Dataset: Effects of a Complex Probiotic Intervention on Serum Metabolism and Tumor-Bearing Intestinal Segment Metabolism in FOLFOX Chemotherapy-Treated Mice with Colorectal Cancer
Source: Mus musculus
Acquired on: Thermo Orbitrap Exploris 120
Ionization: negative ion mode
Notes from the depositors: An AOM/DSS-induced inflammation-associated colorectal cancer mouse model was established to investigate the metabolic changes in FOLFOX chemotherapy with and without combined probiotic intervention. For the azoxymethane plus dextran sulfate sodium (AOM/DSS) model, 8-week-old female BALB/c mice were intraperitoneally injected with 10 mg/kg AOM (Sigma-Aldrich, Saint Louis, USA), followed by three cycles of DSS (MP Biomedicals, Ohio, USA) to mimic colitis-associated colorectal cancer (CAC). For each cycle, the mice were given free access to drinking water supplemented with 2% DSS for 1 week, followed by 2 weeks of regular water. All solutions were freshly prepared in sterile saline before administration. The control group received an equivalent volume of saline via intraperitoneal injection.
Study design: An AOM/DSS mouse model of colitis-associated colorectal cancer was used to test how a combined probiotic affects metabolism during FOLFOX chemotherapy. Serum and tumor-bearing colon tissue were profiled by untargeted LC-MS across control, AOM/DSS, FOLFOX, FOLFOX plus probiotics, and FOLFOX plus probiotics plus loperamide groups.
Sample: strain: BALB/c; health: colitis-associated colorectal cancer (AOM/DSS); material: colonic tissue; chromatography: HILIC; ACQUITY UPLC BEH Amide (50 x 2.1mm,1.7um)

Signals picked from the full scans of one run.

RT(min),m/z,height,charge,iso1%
0.70,152.986,3.0e5,-,-
0.70,789.507,2.8e5,-,-
0.70,470.274,2.7e5,-,-
0.70,350.144,2.5e5,-,-
0.70,527.247,2.4e5,-,-
0.70,806.582,2.2e5,-,-
0.70,496.289,2.2e5,-,-
0.70,161.081,2.1e5,-,-
0.70,308.266,2.0e5,-,-
0.70,277.019,2.0e5,-,-
0.70,209.988,1.6e5,-,-
0.70,191.013,1.6e5,-,-
0.70,229.143,1.5e5,-,-
0.72,367.098,1.6e6,-,-
0.72,392.118,9.3e5,-,-
0.72,187.133,5.9e5,-,-
0.72,439.232,4.9e5,-,-
0.72,315.082,4.6e5,-,-
0.72,474.305,3.2e5,-,-
0.72,465.302,3.1e5,-,-
0.72,906.534,2.9e5,-,-
0.72,311.167,2.4e5,-,-
0.72,478.282,2.3e5,-,-
0.72,163.112,2.2e5,-,-
0.72,879.535,2.1e5,-,-
0.72,185.117,1.9e5,-,-
0.73,151.061,1.6e6,-,-
0.73,293.050,1.2e6,-,-
0.73,225.112,1.1e6,1,17
0.73,279.079,5.5e5,-,-
0.73,192.039,3.3e5,-,-
0.73,365.068,3.3e5,-,-
0.73,700.329,2.0e5,-,-
0.73,686.474,1.7e5,-,-
0.74,764.547,1.2e6,-,-
0.74,846.577,9.6e5,1,62
0.74,87.012,9.4e5,-,-
0.74,260.040,9.4e5,1,22
0.74,122.981,5.4e5,-,-
0.74,820.560,5.3e5,-,-
0.74,135.045,5.0e5,-,-
0.74,667.319,4.1e5,-,-
0.74,416.154,3.5e5,-,-
0.74,154.014,2.9e5,-,-
0.74,86.024,2.7e5,-,-
0.74,930.573,2.5e5,-,-
0.75,314.017,1.2e6,-,-
0.75,91.055,7.0e5,-,-
0.75,433.217,6.5e5,-,-
0.75,122.970,5.4e5,-,-
0.75,949.612,5.4e5,1,48
0.75,921.581,3.7e5,-,-
0.75,904.556,3.4e5,-,-
0.75,243.123,3.1e5,-,-
0.75,794.537,2.5e5,-,-
0.75,368.081,2.1e5,-,-
0.75,146.024,2.1e5,-,-
0.75,417.138,2.0e5,-,-
0.75,87.029,2.0e5,-,-
0.75,124.987,1.7e5,-,-
0.76,205.028,1.2e6,-,-
0.76,183.015,9.5e5,-,-
0.76,543.241,4.4e5,-,-
0.76,908.547,4.3e5,-,-
0.76,922.575,3.5e5,-,-
0.76,326.087,2.9e5,-,-
0.76,320.097,2.8e5,-,-
0.76,477.245,2.7e5,-,-
0.76,295.030,2.5e5,-,-
0.76,471.106,2.5e5,-,-
0.76,650.292,2.4e5,-,-
0.76,796.551,2.2e5,-,-
0.76,473.273,2.2e5,-,-
0.76,338.054,2.1e5,-,-
0.76,870.579,1.7e5,-,-
0.76,560.269,1.7e5,-,-
0.77,674.314,1.8e6,-,-
0.77,118.014,1.3e6,-,-
0.77,250.056,1.3e6,-,-
0.77,237.007,1.1e6,-,-
0.77,172.024,1.1e6,-,-
0.77,130.014,1.0e6,-,-
0.77,296.991,1.0e6,-,-
0.77,87.005,7.9e5,-,-
0.77,657.287,5.7e5,1,38
0.77,372.059,5.4e5,-,-
0.77,249.062,5.2e5,-,-
0.77,112.004,5.0e5,-,-
0.77,915.539,4.3e5,-,-
0.77,483.253,4.3e5,-,-
0.77,923.596,3.9e5,-,-
0.77,369.066,3.8e5,-,-
0.77,893.558,2.8e5,-,-
0.77,971.596,2.3e5,-,-
0.77,878.539,2.0e5,-,-
0.77,992.604,1.9e5,-,-
0.78,111.947,8.3e5,-,-
0.78,383.064,6.1e5,1,32
0.78,162.040,6.0e5,-,-
0.78,498.289,5.1e5,-,-
0.78,211.133,4.8e5,-,-
0.78,932.588,4.3e5,-,-
0.78,947.596,3.8e5,-,-
0.78,128.035,3.4e5,-,-
0.78,484.216,2.7e5,-,-
0.78,519.258,1.9e5,-,-
0.79,97.004,8.5e5,-,-
0.79,89.013,7.2e5,-,-
0.79,934.561,4.5e5,-,-
0.79,87.013,2.2e5,-,-
0.79,304.028,1.9e5,-,-
0.79,1038.613,1.9e5,-,-
0.79,672.303,1.9e5,-,-
0.80,85.029,2.2e6,-,-
0.80,72.993,5.2e5,-,-
0.80,169.011,5.1e5,-,-
0.80,275.040,4.0e5,-,-
0.80,363.066,4.0e5,-,-
0.80,148.033,3.0e5,-,-
0.80,87.003,2.9e5,-,-
0.80,289.030,2.9e5,-,-
0.80,704.332,2.6e5,-,-
0.80,197.006,2.5e5,-,-
0.80,206.031,2.4e5,-,-
0.80,94.029,2.3e5,-,-
0.80,485.201,2.0e5,-,-
0.80,137.010,1.6e5,-,-
0.81,942.567,5.4e5,1,61
0.81,407.172,5.2e5,-,-
0.81,495.255,4.5e5,-,-
0.81,959.564,3.8e5,-,-
0.81,253.996,3.7e5,-,-
0.81,471.309,3.4e5,-,-
0.81,545.257,2.5e5,-,-
0.81,909.554,2.3e5,-,-
0.81,662.352,2.3e5,-,-
0.81,120.979,2.1e5,-,-
0.81,669.307,2.1e5,-,-
0.81,375.183,1.8e5,-,-
0.81,880.519,1.6e5,-,-
0.83,369.227,1.5e6,-,-
0.83,346.040,5.1e5,-,-
0.83,701.312,4.8e5,-,-
0.83,663.335,3.4e5,-,-
0.83,936.581,2.2e5,-,-
0.83,308.000,2.1e5,-,-
0.83,924.595,1.9e5,-,-
0.83,944.586,1.9e5,-,-
0.83,1013.592,1.8e5,1,99
0.83,121.991,1.8e5,-,-
0.83,241.046,1.6e5,-,-
0.83,176.002,1.5e5,-,-
0.84,122.979,1.1e6,-,-
0.84,83.013,1.0e6,-,-
0.84,122.982,4.7e5,-,-
0.84,561.252,3.9e5,-,-
0.84,143.071,3.9e5,-,-
0.84,305.011,2.5e5,-,-
0.84,918.568,2.3e5,-,-
0.84,251.040,2.2e5,-,-
0.84,179.038,2.1e5,-,-
0.84,285.269,1.6e5,-,-
0.84,131.023,1.6e5,-,-
0.85,145.014,1.4e6,-,-
0.85,381.029,1.1e6,-,-
0.85,175.024,9.5e5,-,-
0.85,668.302,7.8e5,-,-
0.85,227.091,7.0e5,-,-
0.85,154.025,6.7e5,-,-
0.85,703.327,6.2e5,-,-
0.85,432.222,4.3e5,-,-
0.85,699.297,4.0e5,-,-
0.85,238.008,3.7e5,-,-
0.85,175.012,3.3e5,-,-
0.85,941.558,2.6e5,-,-
0.85,339.038,2.4e5,-,-
0.85,321.081,2.3e5,-,-
0.85,932.541,2.0e5,-,-
0.85,333.012,1.8e5,-,-
0.85,174.991,1.7e5,-,-
0.86,165.005,2.0e6,-,-
0.86,330.012,9.4e5,-,-
0.86,389.057,8.1e5,-,-
0.86,115.003,5.9e5,-,-
0.86,198.028,5.0e5,-,-
0.86,312.002,3.5e5,-,-
0.86,287.006,3.5e5,-,-
0.86,227.022,3.2e5,-,-
0.86,355.065,2.5e5,-,-
0.86,292.030,2.2e5,-,-
0.86,190.007,1.9e5,-,-
0.86,493.209,1.6e5,-,-
0.87,173.118,1.5e6,-,-
0.87,671.301,4.1e5,-,-
0.87,331.053,3.8e5,-,-
0.87,335.221,3.6e5,-,-
0.87,369.006,3.5e5,-,-
0.87,282.008,2.2e5,-,-
0.87,393.028,1.8e5,-,-
0.87,368.027,1.5e5,-,-
